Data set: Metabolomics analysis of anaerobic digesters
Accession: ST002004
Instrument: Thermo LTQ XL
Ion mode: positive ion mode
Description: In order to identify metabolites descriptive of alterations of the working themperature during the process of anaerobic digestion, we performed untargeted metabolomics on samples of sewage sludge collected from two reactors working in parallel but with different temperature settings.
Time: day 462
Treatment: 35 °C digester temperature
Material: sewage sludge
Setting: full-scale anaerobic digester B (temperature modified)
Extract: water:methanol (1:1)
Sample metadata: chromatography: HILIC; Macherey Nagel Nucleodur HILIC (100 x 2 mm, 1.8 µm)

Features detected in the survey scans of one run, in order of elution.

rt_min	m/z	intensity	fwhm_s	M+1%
8.06	453.343	3.6e4	12	42
8.06	390.765	2.4e4	7	44
8.06	138.091	2.0e4	5	-
8.06	433.740	1.5e4	13	-
8.06	124.088	8.8e3	16	-
8.06	86.096	7.7e3	8	-
8.08	109.076	2.0e4	14	-
8.08	500.380	9.1e3	18	-
8.08	100.112	9.1e3	13	-
8.09	366.202	1.1e4	24	-
8.09	380.802	9.4e3	9	-
8.09	121.064	8.7e3	7	-
8.11	60.044	3.9e5	5	-
8.11	472.316	2.5e4	14	58
8.11	268.097	2.4e4	17	-
8.11	423.776	1.0e4	13	-
8.11	334.274	7.7e3	9	-
8.12	402.313	1.9e4	7	57
8.12	286.107	1.3e4	27	-
8.12	273.031	7.8e3	9	-
8.14	412.778	2.6e4	8	44
8.14	127.086	7.5e3	9	-
8.15	164.049	9.0e3	61	-
8.15	297.991	7.5e3	20	-
8.17	330.239	1.5e4	14	-
8.18	316.223	1.9e4	14	-
8.18	281.149	9.1e3	15	-
8.18	83.060	8.1e3	14	-
8.20	74.096	8.0e4	40	-
8.20	445.288	1.9e4	19	51
8.20	266.157	1.5e4	31	-
8.20	87.091	1.1e4	7	-
8.21	434.791	2.4e4	14	38
8.21	424.327	2.2e4	10	63
8.21	120.966	1.7e4	32	-
8.23	166.106	7.8e4	44	-
8.23	81.988	1.9e4	26	-
8.23	325.072	1.7e4	14	-
8.23	114.091	1.5e4	17	-
8.23	104.992	1.4e4	5	-
8.23	409.259	9.4e3	12	-
8.24	164.119	1.3e4	14	-
8.26	60.044	3.3e5	5	-
8.26	178.125	1.6e4	14	-
8.26	346.233	1.3e4	23	-
8.26	378.321	9.4e3	6	-
8.26	458.297	8.9e3	14	-
8.27	165.109	1.3e5	20	-
8.27	438.365	9.9e3	9	-
8.29	237.123	2.7e4	12	-
8.30	446.340	2.6e4	6	50
8.30	146.099	9.7e3	36	-
8.32	60.044	3.2e5	4	-
8.32	456.804	2.7e4	7	36
8.32	146.094	1.5e4	26	-
8.32	455.751	1.4e4	5	-
8.32	482.405	1.2e4	18	-
8.32	164.079	9.2e3	23	-
8.32	441.737	7.8e3	15	-
8.33	287.117	8.6e4	48	-
8.33	477.765	1.3e4	11	-
8.35	376.320	2.1e4	7	-
8.35	467.301	2.1e4	11	-
8.35	468.855	1.6e4	5	-
8.35	286.120	1.4e4	47	-
8.35	166.114	9.9e3	13	-
8.35	200.139	9.0e3	17	-
8.35	105.042	8.8e3	6	-
8.36	231.170	2.3e5	17	-
8.36	478.817	1.9e4	11	-
8.36	123.094	1.8e4	7	-
8.38	164.116	1.7e4	23	-
8.38	431.273	1.1e4	21	-
8.39	60.044	3.3e5	4	-
8.39	118.086	8.4e4	57	-
8.39	192.141	4.0e4	20	-
8.39	164.105	2.5e4	8	-
8.39	112.895	1.6e4	28	-
8.39	326.067	1.5e4	24	-
8.39	467.802	1.5e4	14	-
8.39	288.117	1.3e4	35	-
8.39	263.178	9.6e3	10	-
8.41	500.830	1.6e4	10	-
8.42	333.042	7.1e4	27	9
8.42	273.030	1.2e4	47	-
8.42	164.119	9.8e3	9	-
8.44	232.173	1.9e4	20	-
8.44	267.134	1.0e4	6	-
8.44	107.055	8.2e3	41	-
8.45	109.076	1.6e4	18	-
8.45	490.365	1.4e4	13	-
8.45	326.067	1.2e4	32	-
8.45	243.287	1.1e4	24	-
8.45	293.127	1.0e4	23	-
8.45	81.044	9.4e3	42	-
8.45	501.331	8.7e3	9	-
8.45	384.082	8.6e3	19	-
8.47	165.109	1.4e5	10	-
8.47	453.285	1.1e4	21	60
8.47	212.087	1.1e4	16	-
8.48	60.044	3.4e5	15	2
8.48	64.015	2.5e5	15	-
8.48	370.998	1.9e4	22	-
8.48	249.126	1.5e4	8	-
8.48	499.778	1.4e4	9	61
8.48	104.992	1.4e4	9	-
8.48	253.118	8.9e3	4	-
8.48	281.149	8.2e3	12	-
8.50	489.313	2.9e4	15	37
8.50	164.116	1.4e4	19	-
8.50	359.228	8.3e3	13	-
8.50	82.970	7.8e3	33	-
8.51	114.091	1.5e4	7	-
8.51	512.378	1.4e4	7	-
8.53	117.113	9.9e4	57	-
8.54	253.085	1.9e4	70	-
8.54	522.843	1.3e4	8	67
8.54	286.106	1.2e4	13	-
8.56	350.068	4.5e4	42	-
8.56	155.087	1.6e4	34	-
8.56	314.280	1.1e4	5	-
8.56	107.055	9.7e3	7	-
8.56	467.300	7.5e3	6	-
8.57	511.327	2.2e4	14	55
8.60	140.001	1.4e5	36	-
8.60	205.097	1.6e4	14	-
8.60	124.087	9.9e3	36	-
8.60	254.157	7.7e3	41	-
8.62	302.207	2.7e4	14	-
8.62	286.106	1.4e4	40	-
8.62	286.123	1.1e4	10	-
8.62	60.057	1.1e4	11	-
8.62	534.392	8.9e3	15	-
8.63	325.073	1.3e4	24	-
8.63	521.791	1.1e4	21	-
8.63	475.297	8.8e3	14	-
8.65	81.988	1.9e4	16	-
8.65	200.139	7.7e3	8	-
8.66	153.090	6.8e4	35	-
8.66	533.340	1.6e4	17	-
8.66	364.284	1.1e4	9	-
8.66	268.102	1.1e4	4	-
8.69	112.895	1.8e4	23	-
8.69	107.055	8.3e3	9	-
8.69	566.869	7.9e3	11	-
8.71	158.012	2.6e4	13	-
8.71	325.073	1.8e4	10	-
8.71	236.078	8.7e3	15	-
8.72	332.218	1.9e4	20	-
8.72	320.258	9.3e3	14	-
8.72	533.840	8.8e3	14	-
8.74	316.223	2.9e4	11	-
8.74	104.992	1.5e4	29	-
8.74	507.775	1.2e4	7	-
8.74	59.062	9.7e3	7	-
8.74	77.071	8.9e3	25	-
8.75	348.289	2.3e4	9	-
8.75	81.044	7.9e3	7	-
8.77	166.086	1.1e5	18	-
8.77	217.154	7.6e4	9	10
8.77	126.021	2.3e4	21	-
8.77	555.353	1.4e4	8	-
8.77	497.311	1.0e4	15	-
8.78	165.109	6.0e4	7	-
8.78	318.202	1.6e4	9	-
8.78	163.968	9.0e3	12	-
8.80	286.122	1.5e4	16	-
8.80	293.127	1.1e4	22	-
8.80	207.159	8.6e3	28	-
8.81	167.089	9.6e3	18	-
8.83	60.044	3.9e5	12	-
8.83	130.108	1.2e4	10	-
8.83	419.277	9.4e3	13	-
8.83	555.854	7.6e3	14	-
8.86	64.015	2.9e5	7	-
8.86	120.966	5.4e4	15	-
8.86	479.279	1.7e4	8	-
8.86	590.425	8.7e3	25	-
8.86	529.788	8.0e3	7	-
8.87	325.072	2.5e4	6	-
8.87	565.817	1.2e4	16	-
8.87	309.098	8.2e3	20	-
8.87	503.376	8.0e3	22	-
8.89	164.116	1.0e4	8	-
8.89	247.166	1.0e4	5	-
8.90	165.109	6.6e4	22	-
8.90	235.074	6.1e4	68	-
8.90	105.042	1.5e4	22	-
8.90	587.831	1.2e4	10	-
8.90	143.048	8.4e3	15	-
8.90	129.102	7.8e3	49	-
8.92	136.940	1.3e5	13	-
8.92	74.096	9.7e4	21	-
8.92	118.086	5.3e4	20	-
8.92	318.202	1.4e4	13	-
8.92	519.324	9.5e3	17	-
8.92	345.170	8.7e3	9	-
8.93	213.934	7.8e3	8	-
8.95	373.244	1.1e4	18	-
8.95	100.112	7.5e3	4	-
8.96	64.015	3.7e5	6	-
8.96	253.118	1.6e4	6	-
8.96	237.123	1.5e4	14	-
8.96	370.998	1.2e4	30	-
8.96	499.373	1.2e4	27	-
8.96	330.042	1.1e4	15	-
8.96	280.129	1.0e4	10	-
8.96	193.143	9.3e3	11	-
8.96	81.044	7.5e3	9	-
8.96	236.078	7.5e3	8	-
8.98	181.028	2.1e5	62	-
8.98	268.103	1.6e4	30	-
8.98	577.365	1.1e4	10	-
8.98	83.060	8.0e3	41	-
8.99	132.101	3.5e5	4	-
8.99	199.039	3.9e4	56	-
8.99	153.032	1.1e4	22	-
8.99	199.180	8.1e3	27	-
9.01	178.125	1.8e4	16	-
9.04	60.044	3.3e5	4	-
9.04	86.096	2.3e4	11	-
9.04	133.105	1.4e4	12	-
9.04	124.095	1.1e4	22	-
9.04	98.975	1.1e4	18	-
9.05	64.015	3.3e5	8	-
9.05	140.001	2.4e5	19	-
9.05	302.207	2.7e4	18	-
9.05	286.120	1.8e4	41	-
9.05	459.350	8.1e3	4	-
9.07	523.302	2.8e4	47	-
9.07	455.347	2.0e4	63	-
9.07	105.042	8.5e3	4	-
9.08	60.044	3.3e5	8	-
9.08	233.149	9.4e4	13	10
9.08	59.061	3.4e4	3	-
9.08	222.005	1.5e4	24	-
9.08	240.999	1.2e4	25	-
9.08	599.881	1.0e4	16	-
9.08	80.993	8.9e3	33	-
9.10	182.031	1.1e4	50	-
9.10	146.094	1.0e4	22	-
9.10	309.098	1.0e4	16	-
9.11	201.026	3.4e4	67	24
9.11	325.073	2.5e4	12	-
9.11	507.328	1.2e4	38	-
9.11	262.981	8.7e3	19	-
9.11	590.425	8.2e3	6	-
9.13	609.843	1.2e4	10	-
9.13	243.287	8.6e3	39	-
9.13	200.018	7.9e3	7	-
9.14	96.921	1.2e4	22	-
9.14	200.027	1.1e4	13	-
9.14	621.392	1.0e4	11	-
9.14	286.129	8.3e3	8	-
9.16	164.113	2.7e4	4	-
9.16	288.118	1.5e4	9	-
9.19	104.992	2.2e4	22	-
9.19	141.005	9.6e3	27	-
9.19	194.626	8.5e3	13	-
9.19	213.934	7.7e3	9	-
9.20	86.096	2.7e4	19	-
9.22	64.015	3.3e5	5	-
9.22	132.102	3.3e5	19	-
9.22	325.073	3.3e4	5	-
9.22	96.921	1.5e4	26	-
9.23	284.085	1.0e4	28	-
9.23	392.316	9.9e3	7	-
9.25	179.035	1.7e4	23	-
9.25	335.110	1.2e4	21	-
9.25	81.044	8.6e3	16	-
9.25	198.950	8.2e3	14	-
9.26	203.139	1.4e5	10	-
9.26	286.120	2.9e4	23	-
9.26	164.107	2.5e4	6	-
9.26	319.136	1.4e4	15	-
9.26	183.047	8.9e3	7	-
9.28	359.229	1.3e4	40	-
9.28	286.099	9.1e3	9	-
9.28	170.146	8.4e3	13	-
9.29	206.046	1.4e4	16	-
9.31	64.015	3.7e5	7	-
9.31	60.044	3.6e5	12	-
9.31	158.996	8.4e4	59	-
9.31	165.109	5.4e4	5	-
9.31	60.063	5.4e4	28	-
9.31	288.191	1.4e4	18	-
9.31	59.047	1.3e4	13	-
9.31	59.073	1.3e4	25	-
9.31	218.943	1.1e4	23	-
9.31	59.053	1.0e4	15	-
9.31	338.967	9.3e3	26	-
9.31	277.104	9.2e3	13	-
9.31	345.213	7.7e3	6	-
9.32	256.964	1.8e4	44	-
9.32	354.941	1.7e4	22	-
9.32	234.917	9.3e3	39	-
9.34	325.072	4.1e4	11	-
9.38	165.109	5.2e4	4	-
9.38	382.028	1.1e4	12	-
9.40	330.042	1.3e4	21	-
9.40	348.053	1.1e4	32	-
9.40	290.171	7.5e3	8	-
9.41	64.015	4.0e5	5	-
9.41	336.253	4.1e4	11	20
9.41	179.048	2.2e4	13	-
9.41	286.130	1.2e4	6	-
9.41	98.975	1.1e4	12	-
9.41	80.993	1.0e4	24	-
9.43	60.044	3.9e5	4	-
9.43	196.952	1.2e5	56	-
9.43	170.128	1.1e5	29	8
9.43	118.086	1.1e5	28	-
9.43	384.082	2.5e4	51	-
9.43	288.117	2.1e4	33	-
9.43	309.097	2.1e4	17	-
9.43	362.025	1.2e4	9	-
9.43	286.096	1.1e4	4	-
9.43	223.107	8.9e3	12	-
9.43	166.114	8.3e3	8	-
9.44	325.072	5.0e4	9	-
9.44	256.973	2.7e4	52	-
9.44	286.105	2.4e4	8	-
9.44	316.985	2.1e4	29	-
9.44	379.136	1.7e4	15	-
9.44	213.934	1.1e4	11	-
9.44	114.892	1.1e4	9	-
9.44	324.062	1.0e4	18	-
9.44	363.162	9.3e3	4	-
9.44	324.060	9.1e3	20	-
9.46	64.015	3.6e5	3	2
9.46	178.125	3.4e4	20	-
9.46	150.058	2.9e4	15	-
9.46	287.036	2.8e4	12	-
9.46	182.081	2.7e4	13	-
9.46	204.016	1.6e4	60	-
9.46	279.159	1.5e4	50	-
9.46	463.302	1.4e4	13	-
9.46	218.943	1.3e4	23	-
9.46	60.349	9.3e3	83	-
9.47	136.940	3.6e5	6	-
9.47	140.001	1.8e5	35	-
9.47	181.028	1.6e5	30	-
9.47	180.978	4.9e4	65	-
9.47	164.106	3.0e4	13	-
9.47	286.106	2.7e4	27	-
9.47	297.991	2.2e4	56	-
9.47	79.990	1.4e4	8	-
9.47	345.170	1.3e4	24	-
9.47	81.044	1.2e4	12	-
9.47	200.026	1.1e4	9	-
9.47	200.018	1.1e4	35	-
9.47	200.027	1.1e4	21	-
9.47	311.096	9.1e3	23	-
9.49	165.109	7.0e4	6	-
9.49	164.103	1.0e4	31	-
9.50	104.992	2.4e4	13	-
9.50	237.090	1.3e4	22	-
9.52	74.096	1.4e5	42	-
9.52	304.063	1.1e4	15	-
9.52	267.172	8.4e3	13	-
9.52	222.152	8.1e3	10	-
9.52	199.180	7.8e3	13	-
9.53	136.940	3.4e5	22	-
9.53	240.999	2.0e4	39	-
9.53	246.145	9.6e3	20	-
9.55	176.139	1.1e5	38	-
9.55	294.929	2.8e4	47	-
9.56	192.141	8.2e4	57	-
9.56	222.005	1.5e4	32	-
9.56	611.354	1.5e4	28	-
9.56	423.162	1.2e4	16	-
9.56	77.071	9.8e3	16	-
9.56	166.086	9.1e3	11	-
9.56	320.181	8.9e3	13	-
9.56	378.321	8.6e3	8	-
9.58	64.015	4.4e5	4	-
9.58	219.017	1.0e5	55	-
9.58	165.109	8.7e4	7	-
9.58	219.134	7.1e4	18	10
9.58	325.072	5.3e4	10	-
9.58	324.075	1.6e4	9	-
9.58	391.284	1.4e4	13	-
9.58	114.091	1.1e4	15	-
9.59	338.967	1.2e4	18	-
9.59	410.205	8.8e3	13	-
9.61	268.097	3.2e4	12	-
9.61	112.895	2.4e4	69	-
9.61	419.276	1.0e4	30	-
9.61	406.202	1.0e4	21	-
9.62	138.938	2.3e4	7	-
9.62	430.302	2.1e4	12	-
9.62	364.284	1.5e4	11	-
9.62	398.002	1.2e4	22	-
9.62	286.099	1.2e4	6	-
9.62	198.950	1.0e4	14	-
9.64	145.108	1.3e4	11	-
9.65	158.012	3.2e4	64	-
9.67	104.992	3.7e4	33	-
9.67	435.250	1.7e4	42	-
9.67	223.074	1.3e4	17	-
